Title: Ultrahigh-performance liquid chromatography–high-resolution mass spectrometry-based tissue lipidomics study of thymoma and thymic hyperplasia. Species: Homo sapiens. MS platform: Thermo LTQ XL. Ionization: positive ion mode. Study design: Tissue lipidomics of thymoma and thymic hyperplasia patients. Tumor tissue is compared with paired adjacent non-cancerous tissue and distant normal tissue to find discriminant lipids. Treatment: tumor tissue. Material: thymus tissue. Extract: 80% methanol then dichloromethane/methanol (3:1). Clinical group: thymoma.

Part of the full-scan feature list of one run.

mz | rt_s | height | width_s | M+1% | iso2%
811.673 | 435 | 1.6e4 | 7 | - | -
784.294 | 435 | 1.5e4 | 17 | - | -
294.577 | 435 | 1.0e4 | 8 | - | -
776.551 | 436 | 5.4e4 | 19 | - | -
784.371 | 436 | 2.5e4 | 13 | - | -
784.821 | 436 | 1.9e4 | 17 | - | -
844.620 | 436 | 1.8e4 | 5 | 43 | -
214.090 | 436 | 1.2e4 | 7 | - | -
784.660 | 437 | 7.5e4 | 18 | 48 | -
693.562 | 437 | 4.5e4 | 21 | 35 | -
785.702 | 437 | 2.1e4 | 11 | - | -
745.548 | 437 | 1.0e4 | 8 | - | -
784.683 | 438 | 4.1e4 | 25 | 50 | -
784.434 | 438 | 2.9e4 | 19 | - | -
766.508 | 438 | 2.4e4 | 8 | - | -
816.572 | 438 | 1.6e4 | 18 | - | -
202.904 | 438 | 1.1e4 | 48 | - | -
682.541 | 439 | 5.6e4 | 19 | - | -
785.655 | 439 | 3.8e4 | 7 | - | -
200.123 | 439 | 3.7e4 | 16 | - | -
810.526 | 439 | 2.6e4 | 22 | - | -
810.568 | 440 | 6.4e4 | 19 | 44 | -
810.551 | 440 | 4.6e4 | 21 | - | -
766.613 | 440 | 4.3e4 | 11 | - | -
200.127 | 440 | 3.0e4 | 5 | - | -
758.528 | 440 | 3.0e4 | 3 | - | -
786.544 | 440 | 2.0e4 | 4 | - | -
759.611 | 440 | 2.0e4 | 6 | - | -
786.634 | 440 | 1.8e4 | 4 | - | -
784.490 | 441 | 3.9e4 | 16 | - | -
794.625 | 441 | 3.5e4 | 4 | - | -
749.553 | 441 | 1.5e4 | 10 | - | -
601.499 | 441 | 1.4e4 | 6 | - | -
762.529 | 442 | 8.6e4 | 32 | 41 | -
882.596 | 442 | 2.2e4 | 12 | - | -
785.481 | 442 | 1.6e4 | 7 | - | -
807.637 | 442 | 1.4e4 | 14 | - | -
798.590 | 442 | 1.0e5 | 19 | 21 | -
683.544 | 442 | 2.5e4 | 16 | - | -
113.107 | 442 | 1.3e4 | 18 | - | -
627.502 | 442 | 1.1e4 | 11 | - | -
784.665 | 443 | 4.4e4 | 10 | - | -
177.034 | 443 | 4.2e4 | 58 | - | -
747.593 | 443 | 2.0e4 | 15 | - | -
758.638 | 443 | 1.6e4 | 18 | - | -
782.537 | 443 | 1.2e4 | 14 | - | -
736.528 | 443 | 1.1e4 | 10 | - | -
701.578 | 443 | 1.1e4 | 19 | - | -
720.578 | 444 | 2.8e4 | 9 | - | -
783.595 | 444 | 2.5e4 | 20 | - | -
614.177 | 444 | 2.1e4 | 14 | - | -
801.560 | 444 | 1.5e4 | 19 | - | -
768.487 | 444 | 1.4e4 | 6 | - | -
315.453 | 444 | 1.2e4 | 21 | - | -
770.575 | 444 | 1.2e4 | 8 | - | -
198.342 | 444 | 1.2e4 | 24 | - | -
241.520 | 444 | 1.2e4 | 26 | - | -
125.986 | 444 | 1.1e4 | 29 | - | -
198.262 | 445 | 5.1e4 | 7 | - | -
732.573 | 445 | 1.8e4 | 8 | - | -
192.150 | 445 | 1.7e4 | 21 | - | -
778.538 | 445 | 1.6e4 | 26 | - | -
768.498 | 445 | 1.5e4 | 16 | - | -
184.170 | 445 | 1.2e4 | 31 | - | -
889.640 | 445 | 1.1e4 | 16 | - | -
575.472 | 445 | 1.1e4 | 18 | - | -
769.556 | 446 | 3.3e4 | 11 | - | -
844.622 | 446 | 1.2e4 | 16 | - | -
840.564 | 447 | 4.2e4 | 22 | - | -
769.565 | 447 | 2.6e4 | 4 | - | -
250.956 | 447 | 1.4e4 | 24 | - | -
858.599 | 447 | 1.3e4 | 25 | 65 | -
794.538 | 448 | 2.7e4 | 21 | - | -
887.564 | 448 | 2.3e4 | 20 | - | -
811.552 | 448 | 1.5e4 | 6 | - | -
762.583 | 449 | 1.3e4 | 6 | - | -
769.663 | 449 | 1.2e4 | 16 | - | -
198.654 | 449 | 2.1e4 | 22 | - | -
784.747 | 449 | 1.4e4 | 6 | - | -
769.525 | 449 | 1.3e4 | 11 | - | -
795.568 | 450 | 3.3e4 | 10 | - | -
769.631 | 450 | 3.2e4 | 19 | - | -
705.577 | 450 | 2.0e4 | 40 | - | -
819.573 | 450 | 1.6e4 | 16 | - | -
795.667 | 450 | 1.3e4 | 7 | - | -
804.588 | 450 | 1.2e4 | 13 | - | -
904.559 | 451 | 1.2e4 | 12 | - | -
817.590 | 451 | 1.2e4 | 19 | - | -
888.637 | 452 | 4.1e4 | 19 | - | -
794.728 | 452 | 1.4e4 | 12 | - | -
577.492 | 452 | 1.2e4 | 8 | - | -
794.572 | 453 | 8.6e4 | 17 | - | -
768.616 | 453 | 8.2e4 | 19 | 44 | -
810.627 | 453 | 6.0e4 | 9 | - | -
795.636 | 453 | 5.0e4 | 6 | 47 | -
794.556 | 453 | 4.9e4 | 20 | 36 | -
758.543 | 453 | 3.3e4 | 14 | - | -
795.654 | 453 | 3.1e4 | 19 | - | -
338.342 | 453 | 3.0e4 | 51 | - | -
784.524 | 453 | 2.9e4 | 7 | - | -
